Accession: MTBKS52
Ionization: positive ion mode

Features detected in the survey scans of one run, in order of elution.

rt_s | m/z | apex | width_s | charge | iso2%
976 | 656.632 | 2.5e1 | 6 | - | -
976 | 182.191 | 2.0e1 | 5 | - | -
976 | 640.671 | 1.6e1 | 5 | - | -
976 | 677.695 | 1.5e1 | 3 | - | -
976 | 186.152 | 1.3e1 | 4 | - | -
977 | 562.539 | 5.0e1 | 8 | - | -
977 | 513.514 | 1.5e1 | 6 | - | -
977 | 705.699 | 1.4e1 | 5 | - | -
977 | 672.642 | 3.2e1 | 13 | - | -
977 | 584.615 | 2.6e1 | 5 | - | -
977 | 103.956 | 2.6e1 | 31 | - | -
977 | 611.641 | 2.5e1 | 15 | - | -
977 | 561.525 | 2.1e1 | 4 | - | -
977 | 730.720 | 2.0e1 | 2 | - | -
977 | 102.090 | 1.5e1 | 5 | - | -
977 | 170.099 | 1.4e1 | 5 | - | -
978 | 536.516 | 4.2e1 | 4 | - | -
978 | 614.566 | 2.9e1 | 6 | - | -
978 | 520.492 | 2.4e1 | 6 | - | -
978 | 485.346 | 2.3e1 | 7 | - | -
978 | 603.414 | 1.5e1 | 2 | - | -
978 | 619.444 | 1.4e1 | 4 | - | -
978 | 715.194 | 1.3e1 | 3 | - | -
978 | 690.682 | 3.8e1 | 4 | - | -
978 | 575.525 | 2.4e1 | 6 | - | -
978 | 712.686 | 2.0e1 | 4 | - | -
978 | 469.927 | 1.2e1 | 4 | - | -
979 | 184.989 | 3.6e1 | 8 | - | -
979 | 666.701 | 3.2e1 | 5 | - | -
979 | 111.520 | 2.3e1 | 4 | - | -
979 | 617.576 | 2.1e1 | 6 | - | -
979 | 625.663 | 2.0e1 | 5 | - | -
979 | 171.152 | 1.2e1 | 5 | - | -
979 | 265.965 | 3.4e1 | 16 | - | -
979 | 686.652 | 3.1e1 | 3 | - | -
979 | 541.552 | 2.7e1 | 3 | - | -
979 | 569.590 | 2.7e1 | 7 | - | -
979 | 716.715 | 1.7e1 | 6 | - | -
979 | 145.959 | 1.6e1 | 12 | - | -
979 | 544.492 | 1.6e1 | 8 | - | -
980 | 535.497 | 2.6e1 | 8 | - | -
980 | 551.538 | 2.5e1 | 3 | - | -
980 | 611.629 | 2.5e1 | 4 | - | -
980 | 631.604 | 2.4e1 | 6 | - | -
980 | 714.680 | 1.7e1 | 3 | - | -
980 | 487.370 | 1.4e1 | 6 | - | -
980 | 157.086 | 1.0e1 | 4 | - | -
980 | 510.512 | 3.8e1 | 7 | - | -
980 | 649.650 | 3.0e1 | 5 | - | -
980 | 611.647 | 2.7e1 | 4 | - | -
981 | 574.526 | 3.8e1 | 5 | - | -
981 | 215.126 | 3.2e1 | 4 | - | -
981 | 129.988 | 2.5e1 | 3 | - | -
981 | 383.283 | 2.4e1 | 12 | - | -
981 | 186.978 | 1.8e1 | 6 | - | -
981 | 610.631 | 4.8e1 | 9 | - | -
981 | 526.529 | 3.6e1 | 3 | - | -
981 | 605.579 | 3.6e1 | 7 | - | -
981 | 265.967 | 3.4e1 | 4 | - | -
981 | 583.593 | 3.1e1 | 4 | - | -
981 | 623.627 | 2.8e1 | 4 | - | -
981 | 702.691 | 2.7e1 | 14 | - | -
981 | 680.697 | 2.6e1 | 9 | - | -
981 | 670.632 | 2.6e1 | 6 | - | -
981 | 520.481 | 2.5e1 | 14 | - | -
981 | 182.963 | 2.4e1 | 8 | - | -
981 | 647.637 | 2.2e1 | 4 | - | -
981 | 140.994 | 2.0e1 | 3 | - | -
981 | 585.507 | 1.4e1 | 9 | - | -
981 | 821.546 | 1.4e1 | 5 | - | -
981 | 587.528 | 1.2e1 | 3 | - | -
982 | 650.666 | 4.7e1 | 4 | - | -
982 | 664.674 | 4.5e1 | 29 | - | -
982 | 273.173 | 3.7e1 | 14 | - | -
982 | 413.273 | 3.6e1 | 5 | - | -
982 | 663.662 | 2.6e1 | 13 | - | -
982 | 704.694 | 2.5e1 | 9 | - | -
982 | 639.216 | 2.2e1 | 6 | - | -
982 | 679.683 | 1.9e1 | 5 | - | -
982 | 621.621 | 3.7e1 | 13 | - | -
982 | 565.552 | 3.6e1 | 16 | - | -
982 | 656.620 | 2.5e1 | 3 | - | -
982 | 506.467 | 2.2e1 | 7 | - | -
982 | 141.986 | 1.1e1 | 2 | - | -
983 | 524.522 | 4.6e1 | 3 | - | -
983 | 648.649 | 4.4e1 | 3 | - | -
983 | 625.203 | 4.4e1 | 9 | - | -
983 | 581.588 | 4.0e1 | 13 | - | -
983 | 635.637 | 2.7e1 | 12 | - | -
983 | 521.475 | 1.9e1 | 7 | - | -
983 | 639.665 | 1.8e1 | 4 | - | -
983 | 744.729 | 1.3e1 | 4 | - | -
983 | 728.701 | 1.3e1 | 5 | - | -
983 | 603.397 | 1.1e1 | 4 | - | -
983 | 686.665 | 2.7e1 | 5 | - | -
983 | 572.518 | 2.4e1 | 7 | - | -
983 | 589.542 | 2.3e1 | 4 | - | -
983 | 532.492 | 2.3e1 | 6 | - | -
983 | 482.463 | 2.1e1 | 4 | - | -
983 | 587.514 | 1.9e1 | 6 | - | -
983 | 696.628 | 1.5e1 | 4 | 1 | -
984 | 624.648 | 4.2e1 | 6 | - | -
984 | 644.616 | 3.8e1 | 7 | - | -
984 | 570.595 | 3.4e1 | 8 | - | -
984 | 674.665 | 3.3e1 | 13 | - | -
984 | 598.624 | 2.6e1 | 6 | - | -
984 | 525.517 | 2.5e1 | 8 | - | -
984 | 140.997 | 2.2e1 | 4 | - | -
984 | 1200.804 | 1.6e1 | 2 | - | -
984 | 726.694 | 1.4e1 | 3 | - | -
984 | 170.095 | 1.3e1 | 9 | - | -
984 | 630.600 | 5.1e1 | 38 | - | -
984 | 615.150 | 4.7e1 | 10 | - | -
984 | 524.513 | 4.1e1 | 8 | - | -
984 | 548.521 | 3.8e1 | 7 | - | -
984 | 560.515 | 3.1e1 | 9 | - | -
984 | 649.640 | 3.0e1 | 8 | - | -
984 | 616.146 | 2.8e1 | 8 | - | -
984 | 496.480 | 2.2e1 | 3 | - | -
984 | 182.191 | 2.1e1 | 10 | - | -
984 | 627.209 | 1.5e1 | 7 | - | -
984 | 766.756 | 1.2e1 | 3 | - | -
985 | 616.575 | 4.1e1 | 4 | - | -
985 | 595.599 | 3.9e1 | 5 | - | -
985 | 642.590 | 3.0e1 | 11 | - | -
985 | 549.515 | 2.8e1 | 22 | - | -
985 | 637.647 | 2.5e1 | 7 | - | -
985 | 679.695 | 2.0e1 | 5 | - | -
985 | 419.315 | 1.8e1 | 16 | - | -
985 | 640.218 | 1.7e1 | 5 | - | -
985 | 494.478 | 1.6e1 | 4 | - | -
985 | 469.936 | 1.3e1 | 3 | - | -
985 | 124.090 | 1.2e1 | 6 | - | -
985 | 536.520 | 4.8e1 | 6 | 1 | -
985 | 553.554 | 3.3e1 | 14 | - | -
985 | 688.681 | 3.1e1 | 10 | - | -
985 | 526.535 | 3.0e1 | 5 | - | -
985 | 614.556 | 2.9e1 | 3 | - | -
985 | 675.654 | 2.7e1 | 5 | - | -
985 | 692.707 | 2.5e1 | 5 | - | -
985 | 492.449 | 2.1e1 | 6 | - | -
985 | 414.279 | 1.6e1 | 6 | - | -
985 | 641.578 | 1.4e1 | 4 | - | -
986 | 662.662 | 4.9e1 | 15 | - | -
986 | 591.577 | 4.5e1 | 4 | - | -
986 | 522.508 | 2.9e1 | 4 | - | -
986 | 575.532 | 2.5e1 | 4 | - | -
986 | 301.146 | 1.8e1 | 5 | - | -
986 | 654.588 | 1.3e1 | 6 | - | -
986 | 529.560 | 1.1e1 | 5 | - | -
986 | 596.608 | 5.2e1 | 5 | - | -
986 | 568.573 | 5.1e1 | 11 | - | -
986 | 588.552 | 4.2e1 | 16 | - | -
986 | 577.547 | 3.2e1 | 8 | - | -
986 | 688.667 | 3.2e1 | 5 | - | -
986 | 514.527 | 1.8e1 | 4 | - | -
986 | 147.931 | 1.3e1 | 8 | - | -
986 | 555.450 | 1.3e1 | 4 | - | -
986 | 284.917 | 1.0e1 | 6 | - | -
987 | 821.563 | 1.5e1 | 5 | - | -
987 | 102.092 | 1.4e1 | 3 | - | -
987 | 554.564 | 4.6e1 | 7 | - | -
987 | 609.618 | 3.2e1 | 4 | - | -
987 | 512.518 | 2.9e1 | 8 | 1 | -
987 | 672.638 | 2.9e1 | 12 | - | -
987 | 663.671 | 2.6e1 | 5 | - | -
987 | 496.489 | 2.1e1 | 6 | - | -
987 | 518.471 | 1.9e1 | 17 | - | -
987 | 598.633 | 1.8e1 | 4 | - | -
987 | 740.721 | 1.6e1 | 3 | - | -
987 | 421.345 | 1.2e1 | 5 | - | -
988 | 273.167 | 3.8e1 | 2 | - | -
988 | 562.544 | 3.6e1 | 6 | - | -
988 | 182.195 | 2.2e1 | 5 | - | -
988 | 182.967 | 1.8e1 | 7 | - | -
988 | 585.495 | 1.4e1 | 3 | - | -
988 | 544.477 | 1.2e1 | 3 | - | -
988 | 636.640 | 5.1e1 | 3 | - | -
988 | 265.966 | 4.2e1 | 5 | - | -
988 | 413.267 | 3.3e1 | 4 | - | -
988 | 670.620 | 2.3e1 | 2 | - | -
988 | 706.732 | 2.0e1 | 6 | - | -
988 | 734.769 | 1.6e1 | 4 | - | -
988 | 541.554 | 1.3e1 | 3 | - | -
989 | 146.981 | 3.7e1 | 19 | - | -
989 | 666.691 | 2.8e1 | 8 | - | -
989 | 535.501 | 2.4e1 | 7 | - | -
989 | 728.716 | 1.6e1 | 8 | - | -
989 | 644.608 | 4.3e1 | 12 | - | -
989 | 574.526 | 4.3e1 | 5 | - | -
989 | 660.641 | 3.9e1 | 5 | - | -
989 | 524.522 | 3.8e1 | 7 | - | -
989 | 158.969 | 3.2e1 | 3 | - | -
989 | 591.560 | 2.8e1 | 7 | - | -
989 | 667.686 | 2.0e1 | 6 | - | -
989 | 482.476 | 1.7e1 | 10 | - | -
989 | 124.086 | 1.4e1 | 9 | - | -
990 | 610.623 | 4.5e1 | 5 | - | -
990 | 567.565 | 3.3e1 | 5 | - | -
990 | 649.652 | 2.8e1 | 6 | - | -
